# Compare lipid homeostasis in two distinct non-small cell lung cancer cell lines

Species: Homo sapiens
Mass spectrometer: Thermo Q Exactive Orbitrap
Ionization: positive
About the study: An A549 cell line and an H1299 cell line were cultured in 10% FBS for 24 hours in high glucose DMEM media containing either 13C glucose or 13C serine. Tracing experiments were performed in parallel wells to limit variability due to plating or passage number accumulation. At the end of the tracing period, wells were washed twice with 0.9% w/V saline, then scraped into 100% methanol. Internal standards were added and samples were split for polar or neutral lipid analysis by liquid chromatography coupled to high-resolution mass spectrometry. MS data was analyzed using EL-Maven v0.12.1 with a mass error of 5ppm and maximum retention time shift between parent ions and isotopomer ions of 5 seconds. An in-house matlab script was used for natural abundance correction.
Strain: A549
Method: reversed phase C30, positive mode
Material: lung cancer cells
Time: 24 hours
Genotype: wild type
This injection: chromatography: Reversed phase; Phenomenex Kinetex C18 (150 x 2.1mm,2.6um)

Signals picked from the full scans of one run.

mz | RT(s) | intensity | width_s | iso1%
932.8243 | 1353 | 7.8e5 | 8 | -
999.8124 | 1353 | 7.3e5 | 7 | 67
894.7550 | 1353 | 6.9e5 | 10 | 68
901.7831 | 1353 | 6.9e5 | 8 | -
929.8125 | 1353 | 6.7e5 | 9 | -
930.8179 | 1353 | 6.5e5 | 8 | -
896.7677 | 1353 | 6.2e5 | 9 | -
938.8474 | 1353 | 5.7e5 | 5 | -
1027.8386 | 1353 | 5.5e5 | 7 | 63
871.7502 | 1353 | 4.8e5 | 6 | 50
885.7630 | 1353 | 4.4e5 | 5 | 73
891.7839 | 1353 | 3.4e5 | 6 | -
884.7602 | 1353 | 3.3e5 | 9 | -
946.7862 | 1353 | 2.8e5 | 13 | -
885.6727 | 1353 | 2.3e5 | 6 | -
997.8047 | 1353 | 2.3e5 | 3 | -
674.5055 | 1353 | 2.1e5 | 11 | -
941.8563 | 1353 | 3.8e5 | 9 | 65
888.7739 | 1353 | 3.6e5 | 7 | 88
1002.8260 | 1353 | 3.0e5 | 9 | -
859.6844 | 1353 | 2.7e5 | 56 | -
996.8014 | 1353 | 2.2e5 | 5 | -
879.7410 | 1353 | 2.0e5 | 5 | -
957.8277 | 1353 | 1.9e5 | 12 | -
949.7979 | 1354 | 1.0e6 | 7 | 54
921.7732 | 1354 | 4.7e5 | 12 | -
959.8376 | 1354 | 2.2e5 | 16 | -
812.7060 | 1354 | 2.1e5 | 20 | -
715.5990 | 1354 | 2.0e5 | 15 | -
696.6488 | 1355 | 2.0e5 | 8 | -
912.7820 | 1355 | 1.8e5 | 5 | -
272.2233 | 1356 | 2.2e5 | 20 | -
961.8437 | 1356 | 1.9e5 | 12 | -
958.8314 | 1356 | 1.9e5 | 6 | -
312.2531 | 1357 | 1.8e5 | 16 | -
903.7514 | 1358 | 3.0e5 | 20 | -
554.3482 | 1358 | 2.1e5 | 7 | -
386.1960 | 1358 | 2.1e5 | 16 | -
479.3198 | 1358 | 1.8e5 | 19 | -
542.3383 | 1358 | 1.8e5 | 23 | -
905.6983 | 1359 | 1.8e5 | 9 | -
1230.1686 | 1359 | 1.0e6 | 7 | 66
1309.2114 | 1359 | 2.6e5 | 5 | 83
1044.9558 | 1359 | 2.5e5 | 21 | -
788.7230 | 1359 | 2.3e5 | 80 | -
279.1589 | 1359 | 1.9e5 | 15 | -
809.7411 | 1359 | 1.9e5 | 5 | 75
442.3377 | 1360 | 2.2e5 | 22 | -
309.2268 | 1360 | 1.9e5 | 18 | -
732.5478 | 1361 | 2.1e5 | 21 | -
697.5879 | 1361 | 2.0e5 | 11 | -
806.7237 | 1362 | 3.4e5 | 16 | 70
401.3242 | 1362 | 2.2e5 | 20 | -
399.1779 | 1362 | 2.2e5 | 7 | -
1056.9649 | 1363 | 3.2e5 | 42 | -
834.7543 | 1363 | 3.0e5 | 23 | 62
906.7614 | 1363 | 2.7e5 | 17 | 87
558.4209 | 1363 | 2.0e5 | 48 | -
1008.9622 | 1363 | 1.8e5 | 14 | -
901.7441 | 1363 | 1.8e5 | 18 | 87
815.7354 | 1364 | 2.0e5 | 44 | -
904.7538 | 1364 | 2.0e5 | 16 | -
1247.1656 | 1364 | 2.0e5 | 14 | -
870.7543 | 1364 | 2.0e5 | 10 | -
327.0779 | 1364 | 1.9e5 | 16 | -
752.7488 | 1365 | 2.8e5 | 9 | -
498.3999 | 1365 | 2.0e5 | 124 | -
871.7579 | 1365 | 1.8e5 | 5 | -
937.7974 | 1366 | 3.7e5 | 9 | 61
900.7412 | 1366 | 3.3e5 | 15 | -
909.7718 | 1366 | 2.8e5 | 18 | -
873.7662 | 1366 | 2.8e5 | 10 | 63
654.6398 | 1366 | 1.9e5 | 6 | -
1027.8450 | 1367 | 2.7e5 | 18 | -
635.4891 | 1367 | 2.3e5 | 13 | -
1313.1957 | 1367 | 1.9e5 | 9 | -
606.5459 | 1367 | 1.9e5 | 13 | -
1003.8368 | 1368 | 7.7e5 | 8 | 53
1001.8284 | 1368 | 6.9e5 | 7 | 81
998.8169 | 1368 | 3.5e5 | 8 | 74
912.7834 | 1368 | 3.2e5 | 8 | 78
1031.8626 | 1368 | 3.0e5 | 19 | -
908.7694 | 1368 | 2.6e5 | 13 | -
1030.8569 | 1368 | 2.5e5 | 17 | -
708.7230 | 1368 | 2.2e5 | 8 | -
404.3522 | 1368 | 2.1e5 | 81 | -
975.8124 | 1369 | 5.4e5 | 19 | 73
911.7806 | 1369 | 3.4e5 | 9 | -
789.6130 | 1369 | 2.6e5 | 46 | -
906.8055 | 1369 | 2.5e5 | 17 | -
905.7567 | 1369 | 2.5e5 | 24 | -
972.8010 | 1369 | 2.4e5 | 7 | -
962.7357 | 1369 | 1.9e5 | 43 | -
400.2539 | 1369 | 1.9e5 | 47 | -
554.3477 | 1370 | 1.8e5 | 8 | -
297.2422 | 1371 | 2.4e5 | 96 | -
773.7297 | 1371 | 2.2e5 | 45 | -
827.7647 | 1372 | 3.3e5 | 12 | -
858.7992 | 1372 | 3.2e5 | 14 | -
843.8214 | 1372 | 2.7e5 | 9 | -
826.7617 | 1372 | 2.6e5 | 7 | -
813.7890 | 1372 | 2.4e5 | 8 | -
961.8485 | 1372 | 2.1e5 | 6 | -
551.2405 | 1372 | 2.0e5 | 15 | -
829.7701 | 1373 | 3.7e5 | 14 | -
805.7610 | 1373 | 3.3e5 | 10 | 71
837.8015 | 1373 | 3.3e5 | 11 | 59
803.7531 | 1373 | 2.8e5 | 8 | -
606.4683 | 1373 | 2.6e5 | 44 | -
804.7568 | 1373 | 2.5e5 | 7 | -
812.7858 | 1373 | 2.3e5 | 8 | -
956.8327 | 1373 | 2.1e5 | 11 | -
831.7769 | 1374 | 6.3e5 | 11 | 54
809.7750 | 1374 | 3.3e5 | 9 | -
930.8160 | 1374 | 3.2e5 | 10 | -
908.8131 | 1374 | 2.7e5 | 20 | -
817.8015 | 1374 | 2.1e5 | 5 | -
609.5927 | 1374 | 2.0e5 | 46 | -
372.3187 | 1374 | 1.9e5 | 57 | -
796.7389 | 1375 | 4.5e5 | 12 | -
861.8106 | 1375 | 3.9e5 | 13 | 62
909.8163 | 1375 | 2.7e5 | 18 | 77
646.6328 | 1375 | 2.4e5 | 33 | -
864.8214 | 1375 | 2.2e5 | 7 | -
1000.8735 | 1375 | 2.0e5 | 9 | -
811.7833 | 1375 | 2.0e5 | 7 | -
823.7525 | 1376 | 8.4e5 | 13 | 52
830.7725 | 1376 | 4.8e5 | 14 | -
857.7950 | 1376 | 4.4e5 | 13 | -
859.8030 | 1376 | 4.3e5 | 14 | -
797.7369 | 1376 | 4.2e5 | 9 | 54
1029.8534 | 1376 | 3.6e5 | 14 | -
828.7676 | 1376 | 3.0e5 | 9 | -
854.7843 | 1376 | 2.5e5 | 12 | -
1044.9554 | 1376 | 2.0e5 | 20 | -
879.7989 | 1376 | 2.0e5 | 9 | -
989.8674 | 1376 | 1.8e5 | 7 | -
889.8344 | 1376 | 1.8e5 | 12 | -
820.7398 | 1377 | 8.4e5 | 15 | 63
849.7676 | 1377 | 8.4e5 | 15 | 52
848.7699 | 1377 | 7.4e5 | 14 | -
768.7075 | 1377 | 6.1e5 | 9 | 71
835.7924 | 1377 | 3.9e5 | 11 | 68
841.8138 | 1377 | 3.2e5 | 10 | 62
856.7921 | 1377 | 3.0e5 | 14 | -
865.8245 | 1377 | 1.9e5 | 14 | -
312.2529 | 1377 | 1.8e5 | 8 | -
794.7228 | 1377 | 9.1e5 | 11 | 52
874.7841 | 1377 | 4.4e5 | 14 | -
860.8067 | 1377 | 3.8e5 | 14 | -
876.7862 | 1377 | 3.2e5 | 26 | -
855.7885 | 1377 | 3.1e5 | 14 | -
863.8187 | 1377 | 3.0e5 | 13 | -
1055.8689 | 1377 | 2.3e5 | 9 | -
1057.9678 | 1377 | 2.2e5 | 18 | -
1057.8760 | 1377 | 2.1e5 | 8 | -
840.8096 | 1377 | 1.8e5 | 10 | -
822.7527 | 1378 | 7.8e5 | 12 | -
695.6431 | 1378 | 2.6e5 | 12 | -
851.6210 | 1379 | 2.0e5 | 10 | -
867.8308 | 1379 | 1.9e5 | 8 | -
846.7550 | 1380 | 5.8e5 | 17 | 66
875.7821 | 1380 | 5.2e5 | 14 | -
873.7720 | 1380 | 3.4e5 | 15 | -
900.7911 | 1381 | 5.2e5 | 16 | -
887.8258 | 1381 | 1.9e5 | 15 | -
878.7953 | 1382 | 2.4e5 | 28 | -
690.6411 | 1382 | 2.0e5 | 13 | -
972.8019 | 1383 | 5.5e5 | 6 | 55
872.7703 | 1383 | 4.5e5 | 15 | -
979.9160 | 1383 | 8.0e5 | 8 | 77
975.8148 | 1383 | 3.9e5 | 11 | -
972.7419 | 1383 | 3.4e5 | 6 | -
548.4265 | 1383 | 3.1e5 | 35 | -
1000.8303 | 1383 | 2.6e5 | 9 | -
959.9478 | 1384 | 2.3e5 | 7 | -
1024.9749 | 1385 | 4.6e5 | 8 | 75
723.7085 | 1385 | 1.9e5 | 8 | -
272.2233 | 1385 | 1.8e5 | 29 | -
956.7660 | 1386 | 3.5e5 | 8 | 57
965.8271 | 1386 | 2.4e5 | 8 | -
519.4051 | 1386 | 2.3e5 | 35 | -
772.6922 | 1386 | 1.9e5 | 9 | -
763.7029 | 1386 | 1.8e5 | 29 | -
959.8448 | 1387 | 1.2e6 | 9 | 97
930.7520 | 1387 | 3.7e5 | 7 | 75
958.8413 | 1388 | 1.0e6 | 7 | -
957.8378 | 1388 | 8.1e5 | 9 | -
966.8727 | 1388 | 6.7e5 | 9 | -
946.7253 | 1388 | 2.7e5 | 4 | 79
881.8023 | 1388 | 2.4e5 | 23 | -
791.7349 | 1388 | 2.3e5 | 46 | -
812.7066 | 1388 | 2.2e5 | 43 | -
993.8542 | 1388 | 2.0e5 | 9 | -
781.6922 | 1388 | 1.9e5 | 26 | -
800.7235 | 1388 | 2.7e5 | 78 | -
795.7084 | 1388 | 2.5e5 | 9 | -
913.8304 | 1389 | 9.9e5 | 6 | 60
904.7991 | 1389 | 6.8e5 | 7 | -
679.5753 | 1389 | 2.3e5 | 27 | -
727.6428 | 1389 | 2.0e5 | 6 | -
635.4895 | 1389 | 1.8e5 | 15 | -
917.8413 | 1390 | 7.1e5 | 7 | 77
896.7700 | 1390 | 5.5e5 | 7 | 68
921.8553 | 1390 | 4.3e5 | 6 | -
863.7834 | 1390 | 3.7e5 | 20 | -
1026.9550 | 1390 | 2.6e5 | 9 | -
407.2831 | 1391 | 1.1e6 | 893 | -
943.8638 | 1391 | 4.8e5 | 9 | 78
705.5828 | 1391 | 3.7e5 | 10 | 47
1032.8716 | 1391 | 2.3e5 | 14 | -
673.5293 | 1392 | 2.3e5 | 17 | -
838.7721 | 1392 | 2.1e5 | 12 | -
1252.1421 | 1392 | 1.9e5 | 11 | -
1000.8309 | 1393 | 2.6e5 | 8 | 74
887.8227 | 1393 | 2.4e5 | 4 | -
923.8604 | 1393 | 2.2e5 | 7 | -
1278.1682 | 1394 | 2.7e5 | 8 | -
883.8096 | 1394 | 2.5e5 | 22 | 77
695.6440 | 1394 | 2.2e5 | 19 | -
293.1745 | 1394 | 1.8e5 | 36 | -
782.7236 | 1394 | 5.6e5 | 8 | 70
810.7532 | 1394 | 5.4e5 | 7 | 67
834.7551 | 1394 | 4.5e5 | 12 | 62
577.4475 | 1394 | 2.8e5 | 56 | -
886.8208 | 1394 | 2.0e5 | 8 | -
999.9254 | 1394 | 2.0e5 | 4 | -
949.9183 | 1394 | 1.8e5 | 8 | -
801.7268 | 1394 | 1.8e5 | 8 | -
860.7702 | 1395 | 2.4e5 | 16 | 59
715.6351 | 1396 | 3.5e5 | 4 | -
616.4623 | 1396 | 2.1e5 | 67 | -
808.7384 | 1397 | 7.6e5 | 18 | 53
836.7690 | 1397 | 5.8e5 | 14 | 69
851.6210 | 1397 | 1.9e5 | 14 | -
862.7833 | 1398 | 3.6e5 | 12 | -
622.6323 | 1398 | 2.4e5 | 108 | -
401.3244 | 1398 | 1.9e5 | 32 | -
999.8711 | 1400 | 2.8e5 | 24 | 58
1033.8765 | 1400 | 2.3e5 | 20 | -
724.7296 | 1400 | 2.3e5 | 26 | -
711.6881 | 1400 | 2.2e5 | 27 | -
943.8721 | 1401 | 1.9e5 | 7 | -
924.8013 | 1402 | 1.1e6 | 9 | -
898.7858 | 1402 | 9.1e5 | 9 | -
934.8363 | 1402 | 7.3e5 | 8 | -
902.7992 | 1402 | 6.7e5 | 8 | -
1057.9679 | 1403 | 2.2e5 | 15 | -
937.8474 | 1404 | 9.0e5 | 8 | -
901.8001 | 1405 | 9.6e5 | 24 | -
908.8197 | 1405 | 4.5e5 | 9 | -
1057.8817 | 1405 | 2.6e5 | 3 | 70
815.7353 | 1405 | 2.3e5 | 14 | -
447.3467 | 1405 | 2.3e5 | 32 | -
873.7740 | 1405 | 2.1e5 | 6 | -
945.8784 | 1405 | 1.9e5 | 6 | -
910.8297 | 1406 | 5.4e5 | 12 | -
422.2534 | 1406 | 2.0e5 | 16 | -
726.6858 | 1406 | 2.8e5 | 9 | -
976.8317 | 1407 | 7.3e5 | 7 | -
1009.8795 | 1407 | 5.4e5 | 6 | 57
1008.8728 | 1407 | 5.0e5 | 9 | -
939.8103 | 1407 | 3.4e5 | 8 | -
1004.8566 | 1407 | 3.4e5 | 13 | -
897.6549 | 1407 | 3.1e5 | 77 | -
461.1935 | 1407 | 2.3e5 | 20 | -
736.7540 | 1407 | 2.3e5 | 5 | -
906.8280 | 1408 | 7.9e5 | 20 | -
941.8196 | 1408 | 3.3e5 | 7 | 62
814.7759 | 1408 | 2.6e5 | 49 | 82
884.8227 | 1409 | 1.1e6 | 15 | -
891.8499 | 1409 | 8.8e5 | 15 | 60
961.8554 | 1409 | 8.6e5 | 9 | 90
991.8912 | 1409 | 4.2e5 | 9 | 66
507.3510 | 1409 | 3.8e5 | 75 | -
918.8667 | 1409 | 2.4e5 | 26 | -
1000.8781 | 1409 | 2.4e5 | 5 | -
716.6380 | 1409 | 2.2e5 | 6 | -
1005.8566 | 1410 | 8.3e5 | 70 | 87
989.8799 | 1410 | 3.5e5 | 8 | -
256.2463 | 1410 | 2.0e5 | 49 | -
995.8636 | 1410 | 2.0e5 | 6 | -
732.5471 | 1410 | 1.8e5 | 14 | -
959.8489 | 1411 | 6.8e5 | 8 | 92
958.8470 | 1411 | 6.2e5 | 8 | -
895.8632 | 1411 | 5.4e5 | 14 | 69
988.8795 | 1411 | 3.2e5 | 9 | -
899.8777 | 1411 | 3.0e5 | 12 | -
882.7489 | 1411 | 2.0e5 | 11 | -
881.6586 | 1411 | 1.9e5 | 5 | -
841.8195 | 1412 | 1.2e6 | 9 | 68
867.8378 | 1412 | 1.2e6 | 11 | 64
900.8017 | 1412 | 1.0e6 | 17 | -
888.8381 | 1412 | 9.4e5 | 15 | -
871.8514 | 1412 | 9.0e5 | 13 | 70
966.8730 | 1412 | 8.8e5 | 10 | -
849.8455 | 1412 | 5.8e5 | 10 | 52
875.8672 | 1412 | 4.8e5 | 12 | 44
894.8604 | 1412 | 4.2e5 | 14 | -
874.8600 | 1412 | 3.4e5 | 12 | -
993.8980 | 1412 | 2.9e5 | 9 | -
845.8332 | 1412 | 9.8e5 | 9 | 55
828.7748 | 1412 | 8.1e5 | 9 | 82
915.8110 | 1412 | 2.6e5 | 14 | -
901.8841 | 1413 | 2.5e5 | 12 | -
531.4080 | 1413 | 2.3e5 | 49 | -
855.8684 | 1413 | 2.1e5 | 4 | -
722.5271 | 1413 | 1.9e5 | 87 | -
902.8132 | 1414 | 1.0e6 | 19 | -
935.8387 | 1414 | 9.4e5 | 7 | 94
873.8601 | 1414 | 7.8e5 | 13 | -
907.8275 | 1414 | 6.4e5 | 21 | -
809.7828 | 1414 | 4.8e5 | 6 | 71
821.8231 | 1414 | 4.7e5 | 6 | 61
799.7446 | 1414 | 4.0e5 | 13 | -
808.7791 | 1414 | 3.6e5 | 7 | -
819.8163 | 1414 | 3.6e5 | 8 | 83
694.4962 | 1414 | 2.2e5 | 25 | -
900.8807 | 1414 | 2.1e5 | 8 | -
944.8736 | 1414 | 1.9e5 | 3 | -
823.7583 | 1415 | 1.1e6 | 13 | -
883.8193 | 1415 | 9.4e5 | 15 | -
890.8464 | 1415 | 7.9e5 | 15 | -
817.8108 | 1415 | 6.8e5 | 5 | -
893.8586 | 1415 | 5.3e5 | 14 | -
815.8042 | 1415 | 4.3e5 | 5 | 70
851.8520 | 1415 | 3.9e5 | 10 | 52
805.7693 | 1415 | 3.9e5 | 4 | 58
812.7932 | 1415 | 3.4e5 | 5 | -
824.7669 | 1416 | 1.1e6 | 9 | -
915.8559 | 1416 | 5.6e5 | 24 | 48
914.8529 | 1416 | 4.6e5 | 15 | -
912.8481 | 1416 | 4.2e5 | 9 | -
824.8332 | 1416 | 2.9e5 | 3 | 79
272.2232 | 1416 | 1.8e5 | 7 | -
897.8695 | 1417 | 4.0e5 | 15 | 84
813.7964 | 1417 | 3.8e5 | 8 | 63
422.2538 | 1417 | 2.0e5 | 9 | -
738.7445 | 1417 | 2.5e5 | 58 | -
919.8771 | 1418 | 2.5e5 | 23 | -
773.7305 | 1420 | 2.5e5 | 4 | -
1059.8970 | 1420 | 1.8e5 | 5 | -
816.7165 | 1421 | 2.2e5 | 7 | -
754.7388 | 1422 | 3.6e5 | 8 | -
726.6852 | 1422 | 2.7e5 | 12 | -
949.9179 | 1422 | 2.5e5 | 12 | -
1033.8828 | 1422 | 2.4e5 | 16 | -
646.6343 | 1422 | 2.4e5 | 9 | -
1057.9680 | 1422 | 2.1e5 | 14 | -
996.8699 | 1422 | 2.1e5 | 6 | -
679.5755 | 1422 | 2.0e5 | 7 | -
941.8227 | 1422 | 2.0e5 | 8 | -
979.8448 | 1423 | 1.1e6 | 12 | 89
1007.8690 | 1423 | 6.8e5 | 11 | -
976.8323 | 1423 | 6.1e5 | 9 | 68
1010.8806 | 1423 | 2.5e5 | 7 | -
256.2462 | 1423 | 2.1e5 | 31 | -
436.3419 | 1423 | 7.2e5 | 238 | -
838.7831 | 1423 | 4.8e5 | 21 | -
851.6205 | 1423 | 2.0e5 | 20 | -
790.5575 | 1423 | 1.8e5 | 3 | -
891.8104 | 1424 | 7.2e5 | 15 | -
279.1589 | 1424 | 2.3e5 | 12 | -
791.7347 | 1424 | 2.3e5 | 36 | -
1830.6452 | 1424 | 1.9e5 | 5 | 127
772.6921 | 1425 | 2.1e5 | 20 | -
1000.8757 | 1425 | 2.0e5 | 11 | -
269.2585 | 1425 | 1.9e5 | 14 | -
402.3569 | 1425 | 1.9e5 | 12 | -
812.7607 | 1426 | 2.1e5 | 6 | -
963.8626 | 1427 | 1.1e6 | 8 | 79
978.8444 | 1427 | 6.9e5 | 13 | -
991.8915 | 1427 | 5.8e5 | 7 | 59
989.8842 | 1427 | 5.0e5 | 6 | 72
988.8821 | 1427 | 4.7e5 | 9 | -
892.8153 | 1427 | 4.4e5 | 14 | -
888.8004 | 1427 | 3.4e5 | 13 | -
1532.3910 | 1427 | 3.0e5 | 6 | 102
433.3305 | 1427 | 2.6e5 | 10 | -
958.7818 | 1427 | 2.5e5 | 7 | -
974.7562 | 1427 | 2.2e5 | 7 | -
400.2539 | 1427 | 1.9e5 | 31 | -
890.8131 | 1428 | 3.5e5 | 13 | -
368.3886 | 1428 | 2.2e5 | 88 | -
959.8557 | 1429 | 1.2e6 | 12 | 74
865.7961 | 1429 | 9.7e5 | 9 | 58
862.7852 | 1429 | 7.3e5 | 13 | 63
875.8302 | 1429 | 4.6e5 | 11 | -
874.8279 | 1429 | 3.6e5 | 11 | -
695.6433 | 1429 | 3.0e5 | 31 | -
498.3998 | 1429 | 2.4e5 | 20 | -
548.9286 | 1429 | 2.2e5 | 14 | -
372.3188 | 1429 | 2.0e5 | 14 | -
408.3105 | 1429 | 1.8e5 | 21 | -
943.8741 | 1429 | 8.1e5 | 7 | 71
893.8214 | 1429 | 6.4e5 | 10 | 57
871.8156 | 1429 | 3.4e5 | 8 | 72
492.4043 | 1429 | 2.8e5 | 30 | -
877.8394 | 1429 | 2.7e5 | 14 | -
917.8238 | 1429 | 2.1e5 | 10 | -
